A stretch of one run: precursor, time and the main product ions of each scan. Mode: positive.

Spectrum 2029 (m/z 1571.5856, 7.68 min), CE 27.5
> 50 %: [146.9816 184.0735 595.4722 645.4893 719.4665]
15–50 %: [245.4845 355.8216 395.3833 619.4757 646.4852 769.4866 828.5523 1248.3801 1367.0974]

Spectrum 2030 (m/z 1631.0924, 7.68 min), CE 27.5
> 50 %: [146.9817 645.4891]
15–50 %: [142.2394 173.2066 173.6625 184.0738 201.2386 514.6449 564.2728 595.4750 632.6573 646.4938 688.3251 778.5355]

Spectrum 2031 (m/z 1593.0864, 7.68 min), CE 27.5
> 50 %: [184.0734 595.4684 645.4869]
15–50 %: [146.9818 173.1712 189.5173 266.9899 351.3794 388.0744 413.6042 573.4948 646.4931 828.5552 1517.5111]

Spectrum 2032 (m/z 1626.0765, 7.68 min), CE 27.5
> 50 %: [184.0742 645.4839]
15–50 %: [146.9817 376.1449 411.2038 646.4952 655.9390 828.5516 919.2241 1451.7616 1490.6873]
4–15 %: [205.8944 242.2354 301.0276]

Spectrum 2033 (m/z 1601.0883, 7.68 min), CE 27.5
> 50 %: [184.0740]
15–50 %: [146.9819 645.4877 646.4913 769.4848]
4–15 %: [162.9554 185.0772 198.0886 310.6035 363.8103 503.4708 595.4720 709.4955 761.3237]

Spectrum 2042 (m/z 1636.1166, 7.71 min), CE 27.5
> 50 %: [184.0739 645.4877 646.4908]
15–50 %: [146.9822 647.4936 769.4794 770.4846 829.5579]
4–15 %: [198.0891 337.2748 624.5081 771.4868 828.5555 830.5657]

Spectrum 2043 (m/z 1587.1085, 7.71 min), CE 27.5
> 50 %: [184.0739]
4–15 %: [146.9823 185.0775 595.4703 596.4745 645.4901 646.4928 647.4968]
≤ 4 %: [124.9996 198.0895 597.4786 720.4665 771.4920 780.5486]

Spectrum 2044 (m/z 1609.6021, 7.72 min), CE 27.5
> 50 %: [645.4877]
15–50 %: [146.9823 595.4720 646.4908 769.4812 828.5524]
4–15 %: [184.0742 198.0892 573.4906 596.4730 719.4644 770.4719 778.5327 829.5593]

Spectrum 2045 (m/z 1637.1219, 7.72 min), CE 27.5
> 50 %: [184.0739 646.4904]
15–50 %: [146.9823 645.4868 647.4927]
4–15 %: [185.0771 198.0882 648.5025 769.4784 770.4825 771.4868 828.5551 829.5535 830.5635]

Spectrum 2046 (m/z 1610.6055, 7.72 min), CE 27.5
> 50 %: [184.0739 645.4871 646.4904]
15–50 %: [146.9823 595.4708 769.4800 770.4841 828.5543 829.5550]
4–15 %: [198.0897 596.4744 647.4946 719.4653 778.5374]

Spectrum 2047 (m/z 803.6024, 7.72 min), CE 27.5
> 50 %: [184.0739]
4–15 %: [86.0967]
≤ 4 %: [146.9822 620.4753]

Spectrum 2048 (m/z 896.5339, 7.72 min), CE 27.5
> 50 %: [645.4875]
15–50 %: [86.0967 146.9822 769.4827]
4–15 %: [91.9519 337.2744 623.5071 828.5533]
≤ 4 %: [95.0859 489.2382]

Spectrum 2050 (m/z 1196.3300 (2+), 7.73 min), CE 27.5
> 50 %: [184.0740]
15–50 %: [596.4785 769.4831 828.5349 2340.0256]
4–15 %: [282.7125 315.9567 348.1218 357.8008 645.4911 928.9217 948.6736 1007.7949 1379.5898]

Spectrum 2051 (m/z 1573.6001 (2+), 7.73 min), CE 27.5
> 50 %: [595.4722 645.4868 719.4645 769.4850 778.5298 828.5474]
15–50 %: [573.4897 596.4734 646.5000 720.4738 756.5577 806.5751 2293.3552 2566.4875]

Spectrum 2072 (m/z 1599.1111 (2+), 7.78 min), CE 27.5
> 50 %: [645.4885 828.5518]
15–50 %: [595.4727 596.4781 646.4910 719.4703 769.4800 770.4847 778.5343 806.5739 829.5552]
4–15 %: [526.3304 779.5345 807.5771]

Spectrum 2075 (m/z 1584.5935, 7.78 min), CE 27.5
> 50 %: [146.9822 595.4713 645.4875]
15–50 %: [573.4893 719.4633 769.4803 778.5393 828.5541]
4–15 %: [198.0892 337.2743 465.2364 596.4729 623.5020 646.4887]

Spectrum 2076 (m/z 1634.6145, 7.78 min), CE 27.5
> 50 %: [645.4875]
15–50 %: [146.9822 769.4806 828.5542]
4–15 %: [337.2744 623.5032 646.4912]
≤ 4 %: [198.0894 770.4822 829.5570]

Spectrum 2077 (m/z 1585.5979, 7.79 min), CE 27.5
> 50 %: [146.9822 595.4717 645.4872 646.4910]
15–50 %: [184.0738 596.4747 719.4653 720.4672 769.4791 770.4822 778.5368 779.5411 828.5518 829.5588]

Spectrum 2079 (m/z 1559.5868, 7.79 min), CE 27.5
> 50 %: [146.9822 595.4730 719.4623]
15–50 %: [184.0734 573.4932 596.4730 619.4709 620.4833 645.4910 646.4922 778.5450 828.5535 1223.2880 1540.9917]

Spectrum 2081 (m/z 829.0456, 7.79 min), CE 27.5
> 50 %: [146.9823 645.4872]
15–50 %: [86.0967]
4–15 %: [81.0706 91.9477 91.9543 95.0862 337.2752 489.2398 623.5034 646.4915 769.4854]
≤ 4 %: [119.0864 133.1015]

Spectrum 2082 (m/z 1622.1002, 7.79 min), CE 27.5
> 50 %: [645.4907]
15–50 %: [146.9816 184.0737 508.1416 595.4711 596.4784 646.4907 719.4677 769.4815 778.5466 828.5548 1012.4243 1113.6073 1499.4075]

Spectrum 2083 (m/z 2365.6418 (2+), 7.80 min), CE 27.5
> 50 %: [595.4729 645.4905 778.5432 828.5482]
15–50 %: [719.4645 2178.2607]

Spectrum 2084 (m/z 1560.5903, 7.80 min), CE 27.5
> 50 %: [184.0739]
15–50 %: [146.9823 508.1030 595.4713 596.4793 645.4922 646.4946 719.4599 720.4792 778.5413]
4–15 %: [494.1905 620.4738 874.5175 1204.3300]

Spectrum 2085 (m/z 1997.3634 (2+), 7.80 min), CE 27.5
> 50 %: [595.4756 645.4904 769.4856 778.5406 828.5535]
15–50 %: [369.2454 483.3479 596.4745 779.5431 829.5684 1288.3376 2278.5830]

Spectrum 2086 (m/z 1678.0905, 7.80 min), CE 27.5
> 50 %: [645.4884]
15–50 %: [146.9821 184.0740 646.4949 769.4789 770.4753 828.5527 1447.4712]
4–15 %: [120.8222 200.0472 212.1773 216.2376 228.7617 249.9326]

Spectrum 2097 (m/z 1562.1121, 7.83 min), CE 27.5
> 50 %: [184.0740]
4–15 %: [185.0775]
≤ 4 %: [125.0002]

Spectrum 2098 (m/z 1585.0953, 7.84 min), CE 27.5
> 50 %: [146.9822 595.4714 645.4882 646.4899]
15–50 %: [573.4919 596.4743 719.4667 720.4687 769.4758 770.4863 778.5392 779.5482 828.5596 829.5587]

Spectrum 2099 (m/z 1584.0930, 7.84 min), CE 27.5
> 50 %: [595.4720 645.4882]
15–50 %: [146.9822 719.4626 769.4786 778.5395 828.5553]
4–15 %: [184.0742 198.0898 573.4919 595.5634 623.5062]
≤ 4 %: [489.2388 739.7723]

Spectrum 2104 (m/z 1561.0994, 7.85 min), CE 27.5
> 50 %: [146.9821 184.0740 621.4881]
15–50 %: [595.4698 596.4735 599.5052 622.4929 778.5380 804.5572]
4–15 %: [719.4609 745.4776 746.4832 779.5452 821.9693]

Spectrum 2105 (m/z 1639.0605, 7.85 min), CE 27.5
> 50 %: [184.0739]
15–50 %: [146.9823 595.4744 596.4786 719.4611]
4–15 %: [185.0770 190.6142 423.7494 444.5072 547.7619 597.4827 779.5392 1610.6465]
≤ 4 %: [121.4552]

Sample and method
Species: Mus musculus
Acquired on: Thermo Q Exactive Orbitrap
Treatment: dimethyl fumarate
Material: blood plasma
Medium: high-fat diet
Sample: chromatography: Reversed phase; Thermo Acclaim C30 (150 x 2.1mm,3um); sample source: Plasma
Study: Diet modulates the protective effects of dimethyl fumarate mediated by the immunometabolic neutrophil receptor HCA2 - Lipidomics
